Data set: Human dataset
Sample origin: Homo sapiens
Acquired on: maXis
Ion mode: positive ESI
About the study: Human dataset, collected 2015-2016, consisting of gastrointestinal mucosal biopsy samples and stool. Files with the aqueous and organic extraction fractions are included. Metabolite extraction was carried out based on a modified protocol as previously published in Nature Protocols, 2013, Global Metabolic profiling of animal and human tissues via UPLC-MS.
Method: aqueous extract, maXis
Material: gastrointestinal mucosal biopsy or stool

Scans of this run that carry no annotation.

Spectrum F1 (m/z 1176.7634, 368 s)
strong (>30%): 260.1598 147.0759 342.1284 340.1599 371.1575
medium (5-30%): 212.1045 389.2014 130.0486 455.2087 502.2836 129.1012 658.3813 741.3385 789.4258 261.1612 1113.4792 584.2543 1051.4873 201.0861 824.3777 215.1406 120.0799 195.1104 243.1350 1112.4746 199.1060 371.1874 1033.4976 301.1115 670.3018 204.0840 570.2490 138.0550 427.2146 907.7726 341.1553

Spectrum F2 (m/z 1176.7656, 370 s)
strong (>30%): 260.1586 147.0763 342.1309
medium (5-30%): 789.4201 261.1600 229.1287 1033.4991 502.2841 130.0497 216.0971 314.1728 340.1612 389.2043 658.3874 455.2103 243.1324 212.1034 543.2406 453.1638 371.1941 659.3941 129.1035 908.0095 670.3123 301.1137 136.0748 227.1032 312.1603 1042.9777 427.2120 854.3224 371.1569 201.1252 414.2014 215.1389 870.3684

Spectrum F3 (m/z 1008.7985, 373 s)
strong (>30%): 212.1038 342.1293 260.1597 147.0770 129.1011 136.0756 314.1737 340.1637 229.1283 120.0802 230.0771 684.2937 542.2410 455.2153 741.3253 230.1142 215.1375 201.1219 130.0482 201.0885 181.1020 159.0898 243.1315 341.1549 311.1323 195.0777 226.1132
medium (5-30%): 173.0933 456.2149 186.1247 427.1812 466.2670 231.0979 102.0547 799.3168 323.1333

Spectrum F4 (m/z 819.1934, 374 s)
strong (>30%): 129.1024 120.0794 136.0745 110.0715 159.0908
medium (5-30%): 280.1407 130.0646 169.0973 217.0833 173.1253 244.0892 185.1630 201.1200 229.1184 311.1774 235.1121 183.1455 171.0745 133.0848 185.0910 143.1170 253.0999 167.0805 251.1499 226.1161 300.1538 690.3759 811.4515 197.1235 168.1025 212.1038 199.1825 103.0569 241.0851 101.0709 177.1145

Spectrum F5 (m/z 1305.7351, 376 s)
strong (>30%): 159.0885
medium (5-30%): 278.1083 250.1137 136.0728 130.0621 244.0879 392.1486 132.0776 505.2308 227.0620 262.0986 160.0906 718.3344 272.1700 184.0690 200.1345 120.0799 228.1327 300.1674 186.0808 233.0883 393.1472 214.1140 619.2689 202.0773 230.0743 187.1035 302.1096 719.3416 328.1837 229.0880 186.1207 133.0572 361.1638 142.0610 245.0879

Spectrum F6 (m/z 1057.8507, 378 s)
strong (>30%): 411.1793 159.0903 429.1891 799.3694 342.1613 524.2634 129.0990 215.0985 120.0800 613.3130 157.1302 136.0739 542.2628 258.1009 186.0751 199.1041 155.0812 228.1623
medium (5-30%): 598.2719 110.0693 228.1306 609.8567 201.1218 357.1690 340.1984 199.0661 183.1432 187.0673 314.1665 814.4059 261.1452 196.1365 215.1339 585.3331 401.1909 283.1402

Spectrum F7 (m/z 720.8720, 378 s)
strong (>30%): 120.0793 129.0989 136.0739 110.0701 169.0908 141.1026 212.1003 159.0880 313.1844 186.1185 171.1098 348.1498 283.1227
medium (5-30%): 201.0849 441.1914 201.1196 456.2442 239.1517 119.0495 316.1780 173.1252 184.1049 216.1281 238.1161 127.0842 449.2302 213.0802 240.1312 242.1787 221.1245 240.0948 249.1172 252.1255 173.0897 284.1365 209.0936

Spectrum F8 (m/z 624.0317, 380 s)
strong (>30%): 622.0290
medium (5-30%): 540.0056 477.9883
weak (<5%): 558.0159

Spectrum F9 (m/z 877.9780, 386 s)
strong (>30%): 129.1003 136.0720 120.0774
medium (5-30%): 110.0712 143.1180 213.0836 102.0557 212.0997 201.1197 171.1102 195.0716 159.0884 284.1608 226.1130 311.2030 240.1291 568.2547 185.0908 200.1370 297.1542 150.0577 240.0932 199.1778 215.1359 261.0858 227.1039 539.2582 231.0988 168.0670 242.1501 567.2534 98.0597 245.1289 258.1072 173.0865 326.1588

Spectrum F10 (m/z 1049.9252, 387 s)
strong (>30%): 159.0900 565.2688 424.1908 120.0797 452.1880 694.3070 247.0719 129.0991 136.0732 235.1056 425.1971 453.1958 280.1275 411.1686 110.0696 243.1303 490.1653 213.0849 284.1381 244.1038 566.2727
medium (5-30%): 223.1086 197.0992 537.2701 226.1165 869.3494 130.0655 491.1745 769.3873 200.1449 567.2820 259.0911 131.1163 253.0904 167.0830 354.1710

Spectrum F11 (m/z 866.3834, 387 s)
strong (>30%): 129.1011 136.0742 120.0787 159.0891 226.1151 110.0696
medium (5-30%): 226.1525 213.0844 243.1319 130.0632 187.1404 185.0890 215.1345 198.1211 102.0540 270.1063 326.6660 183.1466 201.1193 173.1278 240.1311 387.1569 312.6671 171.1102 503.7713 150.0545 130.1045 181.0979 340.1944 143.1176 224.1021 195.1142 411.7172 209.0887 187.1059 217.0808

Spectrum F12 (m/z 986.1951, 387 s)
strong (>30%): 159.0888 136.0728 129.0999 120.0791 226.1131 130.0618 213.0835
medium (5-30%): 240.1273 215.1316 110.0695 575.7679 115.0844 312.6660 312.1490 411.7122 270.1060 198.1199 412.2139 540.2410 905.4479 217.0761 503.7776 337.1452 340.1920 185.0866 468.7538 160.0913 209.0872 211.1390 183.1460 187.1379 624.3347 143.1160 227.1175 326.6577 283.1393
